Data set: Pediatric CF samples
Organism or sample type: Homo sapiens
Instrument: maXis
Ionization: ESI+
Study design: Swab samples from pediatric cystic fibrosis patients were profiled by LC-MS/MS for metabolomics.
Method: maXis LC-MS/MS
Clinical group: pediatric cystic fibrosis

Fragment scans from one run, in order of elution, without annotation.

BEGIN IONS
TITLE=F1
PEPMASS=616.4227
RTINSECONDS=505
337.1066 100
616.4269 80
203.0479 51
613.4097 24
614.3951 15
321.1748 12
135.1127 11
365.1370 11
405.2867 11
232.2127 11
143.0819 11
338.1024 11
371.2520 11
163.1144 10
472.3316 9
493.3383 9
106.0660 9
221.0419 9
END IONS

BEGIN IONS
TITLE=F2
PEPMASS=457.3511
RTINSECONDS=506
457.3476 100
455.3499 15
421.3398 12
175.1437 5
437.3383 5
439.3538 3
173.1296 3
133.0983 3
215.1418 3
438.3453 3
107.0791 3
403.3312 3
123.1124 3
95.0798 3
121.0952 2
187.1468 2
145.0950 2
163.1077 2
END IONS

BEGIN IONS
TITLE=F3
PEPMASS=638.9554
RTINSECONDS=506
337.1028 100
325.1952 62
338.1057 24
175.1321 22
637.4032 20
326.1970 18
233.1756 15
505.3305 14
117.0855 13
430.2898 13
447.2917 12
293.2104 12
89.0526 11
371.2397 11
389.2802 11
115.0690 11
621.4191 10
291.2112 10
END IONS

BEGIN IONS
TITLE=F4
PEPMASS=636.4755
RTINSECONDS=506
337.1045 100
325.1920 37
175.1274 25
233.1759 23
365.1315 20
117.0879 17
335.2159 13
291.2190 12
634.3411 10
366.1451 10
633.4337 10
447.2916 9
634.4548 9
621.4527 9
338.1017 8
445.2600 8
302.1982 8
313.2093 8
END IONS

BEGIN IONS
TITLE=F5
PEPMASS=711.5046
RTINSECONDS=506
365.1345 100
366.1377 49
177.1085 37
133.0811 31
337.1021 26
711.5139 23
367.1346 20
397.2266 14
254.1448 10
703.0073 10
135.0985 9
540.2964 9
265.1656 9
196.1034 8
219.1189 8
146.0932 8
371.2401 8
396.2465 8
END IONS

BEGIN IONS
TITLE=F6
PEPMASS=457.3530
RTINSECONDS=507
457.3474 100
455.3505 35
421.3445 33
437.3382 15
439.3582 9
422.3481 8
283.2007 7
119.0823 7
133.0972 7
135.0754 6
233.1835 6
109.0978 5
265.1901 5
187.1446 5
438.3383 4
173.1278 4
161.1277 4
217.1545 4
END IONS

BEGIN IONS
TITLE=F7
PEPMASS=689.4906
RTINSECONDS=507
528.4218 100
337.1038 59
133.0816 58
365.1346 32
117.0876 29
689.4944 27
529.4265 20
89.0534 19
221.1344 16
530.4269 15
175.1311 13
283.1689 13
687.5217 13
344.2646 13
377.3137 13
449.3069 12
177.1104 12
166.0857 12
END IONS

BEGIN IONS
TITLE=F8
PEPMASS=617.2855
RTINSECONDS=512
617.2831 100
615.4227 73
337.1020 33
543.2054 17
217.0249 9
137.0545 9
150.1346 9
309.2511 9
286.1298 9
562.3171 8
115.0716 8
287.2321 8
319.1834 8
486.3423 8
397.3833 8
309.2750 7
174.9858 7
134.0534 7
END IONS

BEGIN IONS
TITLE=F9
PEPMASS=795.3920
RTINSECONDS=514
481.2759 100
482.2777 38
337.1033 35
338.1039 8
483.2852 6
479.2561 2
213.1154 2
481.3453 2
365.1431 2
207.1163 2
251.1133 2
464.3481 2
465.2094 2
425.2147 2
478.2865 1
439.1327 1
449.2893 1
310.2350 1
END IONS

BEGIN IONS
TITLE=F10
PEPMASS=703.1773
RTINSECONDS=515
365.1339 100
233.1737 21
337.1023 21
163.0743 19
447.2896 12
175.1271 9
391.3271 9
389.2571 8
115.0740 8
467.2810 7
701.4966 7
429.2881 7
117.0856 6
387.3339 5
580.3762 5
186.1221 5
366.2418 5
563.3695 5
END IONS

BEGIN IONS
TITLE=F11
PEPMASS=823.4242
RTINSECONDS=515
481.2720 100
365.1327 79
479.2611 28
337.1030 27
366.1416 22
482.2751 19
821.5027 17
480.2539 14
429.2504 13
478.3152 12
820.5547 11
175.0986 9
348.3144 9
199.1702 8
479.3481 8
324.2719 8
477.2975 8
399.2429 8
END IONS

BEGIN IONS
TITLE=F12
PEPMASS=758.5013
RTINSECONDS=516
758.5027 100
445.2330 25
184.0708 18
337.1025 8
365.1311 7
283.2680 7
484.7788 4
721.4767 4
578.4388 3
276.2315 3
467.2525 3
211.1297 3
427.3139 3
315.1873 3
275.2668 3
419.3135 3
459.8302 3
149.0559 3
END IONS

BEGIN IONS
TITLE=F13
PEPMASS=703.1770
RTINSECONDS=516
365.1342 100
337.0992 38
163.0724 34
233.1717 27
343.1541 21
175.1350 20
701.4877 19
505.3408 18
447.2859 18
164.0742 15
411.3916 11
421.2913 10
133.0804 10
272.1542 10
365.0921 10
367.2627 10
227.2352 9
366.2852 9
END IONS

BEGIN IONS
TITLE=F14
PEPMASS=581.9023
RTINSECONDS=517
262.9922 100
133.0812 22
393.1271 19
180.9833 17
198.9981 17
449.1949 17
245.0966 15
319.0558 14
263.9955 14
301.1618 14
337.1013 14
293.1161 12
177.1074 10
280.9994 10
189.0371 9
267.1522 9
234.9941 9
375.1199 9
END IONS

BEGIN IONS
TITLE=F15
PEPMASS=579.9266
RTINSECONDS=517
262.9917 100
319.0541 45
449.1882 41
180.9858 33
177.1082 28
337.1013 27
133.0816 26
375.1168 23
198.9943 20
234.9981 18
244.9822 16
357.3291 12
221.1381 11
89.0546 11
320.0632 11
219.0032 9
524.2651 9
367.1420 9
END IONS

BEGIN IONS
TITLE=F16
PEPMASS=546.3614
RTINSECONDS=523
251.0517 100
223.0573 66
269.0647 41
177.0501 27
179.0670 26
337.1035 26
207.0626 21
279.1214 20
195.0608 13
252.0533 13
205.0456 10
225.0693 8
241.0672 8
169.0451 8
307.1099 7
325.1264 7
233.0404 6
270.0641 5
END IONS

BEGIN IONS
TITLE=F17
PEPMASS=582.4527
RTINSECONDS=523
283.2589 100
284.2646 25
338.1086 11
262.9838 11
337.1047 11
174.1056 9
307.1565 8
163.1425 7
355.2100 7
346.2508 6
195.0969 6
265.1316 6
95.0685 6
189.1132 6
445.2756 6
164.9135 5
139.1102 5
229.1954 5
END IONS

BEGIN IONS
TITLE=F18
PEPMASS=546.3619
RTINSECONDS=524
251.0528 100
223.0569 55
269.0641 32
177.0507 31
337.1014 22
179.0662 22
207.0604 19
241.0674 14
325.1273 14
252.0570 13
195.0602 10
205.0427 9
279.1238 8
543.3859 8
224.0643 8
233.0404 7
544.3890 7
169.0462 6
END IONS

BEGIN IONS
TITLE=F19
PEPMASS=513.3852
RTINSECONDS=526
133.0802 100
191.1777 77
177.1129 66
511.3031 53
479.3432 43
263.1633 40
453.3316 39
189.1545 37
192.1788 37
203.1753 32
494.4091 31
495.3439 29
511.4218 28
239.1550 28
149.1188 27
217.1887 26
510.3242 24
89.0562 24
END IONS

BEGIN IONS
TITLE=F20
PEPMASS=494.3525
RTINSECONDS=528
283.2601 100
284.2630 32
494.3500 12
459.3414 12
441.3336 7
285.2598 7
187.1273 7
399.3255 6
175.1098 5
413.3162 5
477.3459 5
112.1138 5
249.1072 5
304.1631 5
259.1338 5
93.0667 4
163.1462 4
261.2609 4
END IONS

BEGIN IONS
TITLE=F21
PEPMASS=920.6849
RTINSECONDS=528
920.6843 100
89.0546 41
133.0808 34
904.6630 32
313.3052 29
177.1127 25
903.6648 22
90.0597 19
337.1082 19
365.1301 16
502.3207 16
411.3603 15
221.1321 15
283.1884 15
347.8670 15
269.1920 14
443.3511 14
459.2732 14
END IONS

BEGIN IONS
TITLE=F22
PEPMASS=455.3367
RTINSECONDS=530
455.3334 100
437.3324 19
173.1335 16
201.1601 12
149.1309 12
203.1395 12
285.2688 12
337.1062 10
123.1131 10
453.3378 10
423.3272 10
133.1008 10
235.1721 10
163.1121 9
216.1607 8
199.1195 8
436.3266 8
259.1649 8
END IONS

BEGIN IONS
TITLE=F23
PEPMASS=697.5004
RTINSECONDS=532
309.2757 100
175.1301 55
117.0881 54
695.4435 53
233.1731 34
310.2820 34
291.2111 24
349.2607 23
695.5060 22
177.1068 21
367.2661 19
695.3724 19
337.1011 18
115.0705 15
407.2991 15
447.2870 14
338.1093 13
505.3336 13
END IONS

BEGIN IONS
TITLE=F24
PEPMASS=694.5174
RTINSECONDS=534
337.1033 100
233.1721 57
117.0872 45
175.1293 29
291.2116 19
338.1036 15
309.2751 14
691.4371 14
692.4331 14
192.1569 12
115.0694 12
157.1151 12
367.2672 12
186.1208 11
108.0826 11
465.3394 11
349.2550 10
563.3691 10
END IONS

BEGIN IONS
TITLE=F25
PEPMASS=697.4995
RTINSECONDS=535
233.1712 100
175.1297 87
117.0860 68
291.2141 56
423.1269 56
157.1185 38
186.1160 37
302.2049 34
407.3018 31
115.0717 30
479.2020 29
389.2461 29
679.4634 29
367.0584 26
309.2766 26
695.4169 25
349.0529 24
447.2887 22
END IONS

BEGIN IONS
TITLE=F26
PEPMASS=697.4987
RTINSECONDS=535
175.1305 100
117.0868 72
233.1706 65
337.1035 39
447.2884 35
695.4655 32
389.2454 28
563.3784 27
291.2124 25
186.1224 22
244.1650 22
479.1900 21
505.3279 21
367.0575 21
423.1273 19
349.2544 19
215.1477 18
157.1201 18
END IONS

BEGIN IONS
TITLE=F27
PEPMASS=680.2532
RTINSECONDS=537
365.1339 100
337.1027 55
366.1360 16
338.1052 10
367.1419 3
339.1135 2
677.4641 2
199.1302 1
677.4262 1
678.4011 1
181.1169 1
677.3679 1
337.1758 1
END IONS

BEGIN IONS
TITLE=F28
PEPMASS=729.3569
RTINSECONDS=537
415.2426 100
337.1023 95
416.2443 27
338.1033 17
417.2576 10
365.3415 5
339.1052 5
415.1976 4
418.2526 4
727.5132 3
415.1676 3
105.0696 3
227.1261 3
123.1104 3
413.2955 3
365.0803 3
397.3743 3
419.2602 3
END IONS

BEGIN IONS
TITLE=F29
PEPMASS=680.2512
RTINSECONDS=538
365.1330 100
337.1003 49
366.1376 21
338.1065 16
367.1427 4
339.1118 4
199.1287 3
365.0903 2
677.3589 2
677.4479 2
678.3615 2
243.1647 2
379.1732 2
378.3498 1
297.2753 1
177.1068 1
337.1616 1
241.2062 1
END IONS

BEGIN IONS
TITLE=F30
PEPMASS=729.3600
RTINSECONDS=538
337.1046 100
415.2425 85
416.2451 42
727.5356 19
338.1013 16
615.4124 10
297.2748 9
164.9134 9
417.2937 9
725.5009 8
261.2427 8
327.2153 8
726.4307 7
105.0679 7
727.5937 7
403.2777 7
419.3418 7
711.6104 7
END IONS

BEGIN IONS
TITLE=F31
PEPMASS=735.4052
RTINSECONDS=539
337.1026 100
338.1040 17
733.5085 7
365.1345 7
339.1073 6
421.3092 6
423.3096 5
327.2287 5
281.1315 4
445.3532 4
732.5394 4
616.4188 4
111.1113 3
292.1352 3
315.2155 3
239.1417 3
421.2210 3
479.1479 3
END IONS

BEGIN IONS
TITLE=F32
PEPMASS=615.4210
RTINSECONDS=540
615.4213 100
613.4081 12
428.3524 11
427.3606 11
317.1694 8
211.0910 7
255.0077 6
285.0291 6
337.0958 6
97.0692 6
359.2553 6
239.0918 6
284.9967 5
152.0033 5
201.1274 5
612.4163 5
118.0824 4
183.1127 4
END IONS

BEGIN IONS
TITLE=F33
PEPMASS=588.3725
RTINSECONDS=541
237.0005 100
255.0117 56
209.0049 49
190.9939 26
238.0020 11
311.0718 9
165.0153 8
210.0079 5
256.0130 4
199.0211 4
312.0749 3
191.9960 3
211.0083 2
227.0100 2
181.0059 2
199.1284 2
166.0192 2
209.0604 2
END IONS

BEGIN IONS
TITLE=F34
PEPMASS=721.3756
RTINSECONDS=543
721.3745 100
337.0987 38
365.1380 21
719.5151 14
149.0533 14
719.4491 13
265.1355 9
251.1807 8
123.1134 8
366.1398 8
679.4565 8
79.0464 7
307.1833 7
175.1281 7
179.0663 7
213.1091 7
366.0575 7
587.3073 7
END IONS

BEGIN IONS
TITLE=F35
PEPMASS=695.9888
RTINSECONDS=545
337.1042 100
115.0696 28
387.2379 27
117.0860 20
175.1284 15
239.1631 14
133.0826 14
157.1191 14
290.1993 13
694.4586 13
338.1097 12
331.2256 12
692.4357 11
694.4000 11
693.4651 11
677.5397 10
215.1395 10
233.1667 10
END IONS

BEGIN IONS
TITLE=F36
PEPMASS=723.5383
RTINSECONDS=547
721.3748 100
233.1729 62
337.1034 46
117.0865 40
175.1305 38
157.1168 29
723.5361 20
302.2050 18
365.1327 18
407.2955 17
721.6471 15
505.3297 15
349.2575 14
367.2734 14
389.2556 14
215.1598 14
338.1076 13
447.2905 13
END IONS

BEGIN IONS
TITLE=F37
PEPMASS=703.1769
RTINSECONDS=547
365.1329 100
540.4581 54
175.1302 40
337.1037 35
541.4682 26
425.1392 26
233.1717 24
389.2449 17
701.5269 17
563.3855 17
117.0855 15
542.4556 15
369.0758 15
351.0676 14
679.4657 12
255.1580 12
273.1848 12
291.2299 12
END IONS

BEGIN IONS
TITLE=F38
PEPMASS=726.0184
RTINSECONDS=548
175.1294 100
233.1730 68
291.2133 47
157.1176 43
726.0225 34
447.2871 31
117.0871 30
425.3057 29
389.2539 25
563.3744 25
337.1040 24
211.0396 23
159.1346 23
365.1323 23
722.3911 22
505.3404 22
320.2360 21
724.3969 20
END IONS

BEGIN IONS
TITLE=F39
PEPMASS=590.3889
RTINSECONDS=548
257.0267 100
211.0201 15
239.0154 15
183.0251 14
258.0270 12
259.0323 6
313.0856 6
165.0147 5
193.0089 5
275.0346 4
199.1280 3
333.1679 2
139.0377 2
212.0246 2
310.3091 2
107.0804 2
337.0954 2
201.1679 2
END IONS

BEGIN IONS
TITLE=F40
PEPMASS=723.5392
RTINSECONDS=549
117.0876 100
233.1707 91
542.4385 63
175.1288 52
721.3771 44
291.2102 37
447.2901 36
389.2500 30
365.1331 27
621.4156 23
505.3359 22
99.0750 21
543.4394 21
273.1825 20
349.2565 18
407.2966 18
157.1151 17
244.1645 17
END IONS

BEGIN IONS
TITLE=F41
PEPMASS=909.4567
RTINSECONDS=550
595.3428 100
596.3470 44
593.3279 16
597.3435 9
310.2741 7
337.1006 7
445.3614 5
906.5361 5
447.3384 5
195.1261 5
401.2776 5
449.3127 5
906.6467 4
338.1226 4
283.2037 4
882.0473 4
907.6043 4
242.2746 4
END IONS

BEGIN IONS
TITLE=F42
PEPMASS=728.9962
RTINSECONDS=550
728.9938 100
726.4733 69
365.1356 52
186.1197 43
726.5273 29
117.0886 26
389.2510 24
679.4606 22
727.4728 20
505.3306 20
447.2989 18
563.3763 18
175.1316 18
622.4246 16
157.1217 16
621.4075 13
726.0089 13
291.2165 11
END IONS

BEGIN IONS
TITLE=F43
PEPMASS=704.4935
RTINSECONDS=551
365.1327 100
540.4589 89
542.4429 71
541.4621 41
233.1725 24
543.4460 20
522.4501 17
702.5062 17
366.1348 13
175.1318 13
679.4542 12
621.4171 11
337.1015 10
701.4892 9
426.1453 9
367.2616 8
523.4478 8
564.3799 8
END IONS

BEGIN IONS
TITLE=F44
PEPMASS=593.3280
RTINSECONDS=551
593.3289 100
537.2681 37
257.0266 27
199.1308 16
463.1903 10
239.0184 10
391.2085 9
481.1950 9
591.4166 8
183.1350 7
279.1898 6
293.1899 6
293.0820 6
519.2476 5
179.0680 5
539.2716 5
538.2816 5
159.0786 5
END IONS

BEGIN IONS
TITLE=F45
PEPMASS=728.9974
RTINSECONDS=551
728.9969 100
505.3295 52
726.4979 48
175.1293 45
337.1085 41
447.2905 40
564.3827 34
389.2485 33
563.3765 30
727.4643 28
133.0808 27
291.2196 26
727.0228 25
233.1685 23
503.3097 22
679.4533 22
186.1226 19
215.1416 18
END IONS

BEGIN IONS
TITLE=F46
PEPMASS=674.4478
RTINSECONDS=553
305.0625 100
323.0735 70
337.1013 56
365.1327 54
379.1398 46
277.0703 37
351.1362 30
407.2049 28
333.1248 25
324.0816 23
435.1952 20
510.2759 19
279.1207 18
306.0673 14
674.4398 13
436.2081 13
380.1399 13
671.4576 12
END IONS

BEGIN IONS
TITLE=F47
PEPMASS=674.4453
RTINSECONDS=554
305.0605 100
379.1402 91
323.0699 90
337.1019 58
435.1989 57
333.1299 51
277.0666 40
306.0678 37
223.0632 28
279.1169 27
365.1316 26
295.0754 23
324.0777 21
205.0816 20
251.1237 19
407.1967 18
296.0793 18
389.1956 16
END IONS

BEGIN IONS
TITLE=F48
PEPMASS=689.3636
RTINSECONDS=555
689.3636 100
479.2607 56
497.2728 31
480.2651 20
686.9518 13
423.1954 13
687.5128 12
687.4867 12
197.0064 11
169.0102 10
686.4547 10
337.1075 9
338.1066 9
365.1406 8
633.3005 8
349.1731 8
498.2714 7
465.3238 7
END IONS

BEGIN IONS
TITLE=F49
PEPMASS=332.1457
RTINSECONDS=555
149.0562 100
105.0291 62
150.0596 16
77.0326 6
239.1103 4
106.0305 3
151.0577 2
226.0427 2
221.0193 2
END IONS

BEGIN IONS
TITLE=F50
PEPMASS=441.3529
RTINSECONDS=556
441.3565 100
100.1109 11
147.1208 11
190.1628 10
121.0980 7
159.1128 7
161.0908 7
191.1709 7
425.3482 6
149.0871 5
149.1364 5
423.3290 5
135.1133 5
241.1486 5
267.1711 5
119.0801 5
171.1228 5
214.1277 5
END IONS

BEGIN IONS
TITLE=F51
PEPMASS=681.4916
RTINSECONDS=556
365.1339 100
337.1025 41
366.1384 23
679.4009 23
338.1064 14
271.0776 7
177.1094 7
133.0819 7
679.4651 5
401.2148 4
457.2794 4
341.3341 4
327.1547 4
215.0156 3
367.1434 3
299.1509 3
289.1943 3
278.2390 3
END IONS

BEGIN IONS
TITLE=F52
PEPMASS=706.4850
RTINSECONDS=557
365.1333 100
541.4639 22
366.1386 16
540.4515 12
703.5044 10
380.7405 10
157.1201 8
542.4346 8
337.1056 8
232.1246 7
175.1334 7
195.1175 7
542.4867 6
215.1447 6
133.0842 6
338.0975 6
389.2522 6
704.5276 6
END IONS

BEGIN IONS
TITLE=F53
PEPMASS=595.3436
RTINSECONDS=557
595.3441 100
539.2817 22
199.1347 8
465.2068 6
483.2267 6
189.1646 5
259.0315 5
258.0340 4
149.0556 4
539.3377 4
540.2878 4
593.5001 4
337.1045 4
309.2816 4
493.2687 3
212.0269 3
200.1329 3
295.2153 3
END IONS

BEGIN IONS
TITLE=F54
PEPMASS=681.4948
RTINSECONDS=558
365.1352 100
337.1023 46
366.1376 26
177.1090 11
679.4031 11
338.1051 8
367.1404 6
681.4877 5
401.2091 5
679.4617 4
133.0842 4
662.6094 3
457.2785 3
215.0160 3
678.3842 3
679.5197 3
365.3312 3
221.1326 3
END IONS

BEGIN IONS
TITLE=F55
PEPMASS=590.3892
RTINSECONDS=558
257.0282 100
183.0273 18
167.0327 13
275.0416 11
258.0258 11
588.3944 10
211.0210 10
283.2679 9
239.0141 9
199.1247 9
337.1025 8
135.0855 7
224.0956 7
571.4440 7
277.2203 6
109.0260 6
259.0299 6
107.0814 6
END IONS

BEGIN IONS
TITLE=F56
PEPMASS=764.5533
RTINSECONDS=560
584.4915 100
585.4912 32
337.1031 21
566.4820 20
602.4904 20
172.0923 18
283.2563 16
447.3244 15
365.1370 14
762.4821 10
586.4802 10
761.5423 10
536.4745 9
567.4887 8
195.1004 7
666.6346 7
154.0843 7
203.1722 7
END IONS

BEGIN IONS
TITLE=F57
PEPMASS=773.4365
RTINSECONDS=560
459.3214 100
460.3257 31
337.1003 23
461.3235 6
338.1044 5
383.0191 3
365.0065 3
495.1549 2
459.3841 2
457.3014 2
184.0690 2
478.3517 2
461.3795 1
267.0518 1
309.2878 1
439.0787 1
366.4493 1
251.1877 1
END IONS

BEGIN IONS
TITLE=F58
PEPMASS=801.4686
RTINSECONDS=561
459.3207 100
365.1333 64
460.3253 32
366.1379 9
799.5863 5
227.1284 4
461.3329 4
477.3454 3
367.1458 3
337.0978 3
319.2234 2
137.1237 2
246.2262 2
457.3024 2
259.2017 2
460.2669 2
283.1423 2
185.1488 2
END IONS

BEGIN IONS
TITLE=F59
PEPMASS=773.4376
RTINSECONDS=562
459.3208 100
460.3253 37
337.1012 31
338.1072 7
461.3233 6
477.3275 3
365.0046 2
184.0694 1
495.1536 1
339.1020 1
272.1948 1
293.0292 1
460.4633 1
479.3434 1
END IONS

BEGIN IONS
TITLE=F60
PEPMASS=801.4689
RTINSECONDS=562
459.3230 100
365.1328 45
460.3227 26
366.1427 10
438.3452 5
461.3286 4
799.5897 4
337.0997 3
477.3278 3
367.1425 2
799.5179 2
262.2520 2
798.5834 2
797.5936 2
338.1068 2
437.3290 2
319.2185 1
365.0030 1
END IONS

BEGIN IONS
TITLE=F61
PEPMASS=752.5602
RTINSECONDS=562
175.1294 100
233.1730 87
291.2143 52
244.1625 36
157.1180 35
273.2005 33
117.0888 31
447.2843 28
407.2992 28
302.2094 27
349.2518 25
563.3785 25
505.3343 24
465.3368 22
215.1589 21
320.2338 20
367.2672 20
215.1423 19
END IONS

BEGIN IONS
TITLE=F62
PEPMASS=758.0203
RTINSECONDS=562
758.0156 100
447.2896 50
755.5635 42
117.0858 41
389.2557 36
560.5060 28
505.3384 26
459.3184 25
563.3839 25
576.5095 24
244.1611 23
503.3208 23
621.4259 23
722.5583 21
291.2147 21
215.1440 20
365.1306 19
337.1054 18
END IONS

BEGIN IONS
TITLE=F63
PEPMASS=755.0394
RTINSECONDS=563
175.1293 100
233.1733 93
117.0868 62
291.2141 53
447.2930 48
389.2517 42
186.1217 40
157.1183 35
563.3766 34
244.1641 33
621.4200 27
273.1887 25
349.2609 24
309.2184 21
679.4539 21
564.3763 20
483.3377 19
505.3366 19
END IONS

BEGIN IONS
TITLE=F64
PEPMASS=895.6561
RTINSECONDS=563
459.3206 100
283.2626 23
460.3268 23
895.6535 10
139.1057 5
337.1040 5
893.6460 5
477.3308 5
284.2630 5
300.1201 5
892.5842 4
189.0948 4
753.6013 4
505.3488 4
237.1469 4
243.1569 4
351.1438 4
483.3405 4
END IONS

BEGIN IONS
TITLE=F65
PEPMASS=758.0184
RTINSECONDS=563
758.0230 100
505.3276 46
389.2531 41
186.1223 38
447.2903 36
563.3788 36
560.5014 35
175.1275 34
755.5299 31
157.1136 28
679.4592 26
621.4239 26
371.2404 24
390.2522 24
755.5676 23
184.0733 23
117.0855 23
755.0455 20
END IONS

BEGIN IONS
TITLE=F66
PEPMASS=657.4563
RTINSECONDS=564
311.2918 100
312.2971 31
125.0923 11
227.1245 8
383.2071 8
655.4941 7
469.3590 7
89.0557 6
213.1088 6
231.1252 6
245.2256 5
654.4268 5
319.1905 5
655.4557 5
305.1518 5
214.1130 4
448.3696 4
483.2333 4
END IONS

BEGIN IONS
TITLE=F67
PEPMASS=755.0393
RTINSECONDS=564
233.1715 100
175.1301 98
186.1233 72
291.2169 64
117.0859 62
447.2954 48
505.3365 38
621.4136 34
752.5689 29
389.2576 28
349.2574 27
215.1413 26
273.1846 25
679.4624 22
563.3795 21
157.1202 21
407.2968 21
560.5059 20
END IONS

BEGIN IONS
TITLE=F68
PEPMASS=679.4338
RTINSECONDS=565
365.1338 100
337.1009 33
366.1394 26
338.1014 9
677.4448 7
677.3886 5
183.1348 5
677.4848 4
105.0690 4
640.4731 3
549.2704 3
104.0416 3
505.3489 3
83.0792 3
189.1083 3
276.2462 3
177.1094 3
423.3673 3
END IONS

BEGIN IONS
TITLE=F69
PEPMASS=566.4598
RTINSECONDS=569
311.2925 100
312.2974 39
233.2232 7
564.4331 6
227.1228 6
135.1135 5
137.0559 5
311.2484 5
313.2964 5
117.0670 5
157.0854 5
153.1380 5
141.0859 4
191.1347 4
249.1384 4
522.3950 4
197.0745 4
311.3593 4
END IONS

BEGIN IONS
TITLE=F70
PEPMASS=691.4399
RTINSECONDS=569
691.4332 100
227.1232 37
483.3611 25
505.3668 21
689.4555 18
503.3438 17
337.0985 16
243.2093 15
447.2897 14
484.3686 13
506.3468 13
435.2019 12
397.2203 12
689.5007 11
125.0918 10
201.1132 10
121.0575 9
239.2336 9
END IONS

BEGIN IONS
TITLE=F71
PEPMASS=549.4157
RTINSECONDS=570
337.0992 100
133.0849 79
221.1348 53
166.0878 49
111.1120 46
547.3794 35
178.1155 30
546.9213 29
200.1409 26
547.4650 26
311.2867 26
89.0556 26
283.1721 26
219.2087 25
497.3172 25
351.2133 24
305.2460 22
430.3290 22
END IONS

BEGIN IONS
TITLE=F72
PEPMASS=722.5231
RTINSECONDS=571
337.1003 100
117.0887 65
175.1298 48
233.1745 44
447.2889 27
389.2507 27
621.3177 27
526.2701 26
331.2203 26
556.4518 25
228.8105 24
329.0090 24
525.2554 23
339.1046 22
165.0954 19
502.8745 19
622.4285 18
185.1060 17
END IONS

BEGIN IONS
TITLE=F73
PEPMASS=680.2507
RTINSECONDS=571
365.1334 100
337.1021 54
366.1363 26
338.1028 3
678.3857 3
367.1400 3
677.4646 3
677.3851 3
261.1031 2
252.8774 2
272.1329 2
151.1090 2
149.0496 2
365.9026 2
187.8864 2
197.0782 2
319.2274 2
554.3379 2
END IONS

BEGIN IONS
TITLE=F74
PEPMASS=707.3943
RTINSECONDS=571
707.3964 100
365.1336 28
651.3301 16
652.3356 7
577.2599 7
366.1344 5
521.1978 4
607.3408 3
505.2736 3
705.4646 3
315.0194 3
313.0196 2
295.0041 2
314.0232 2
316.0206 2
311.2871 2
605.3295 2
705.3842 2
END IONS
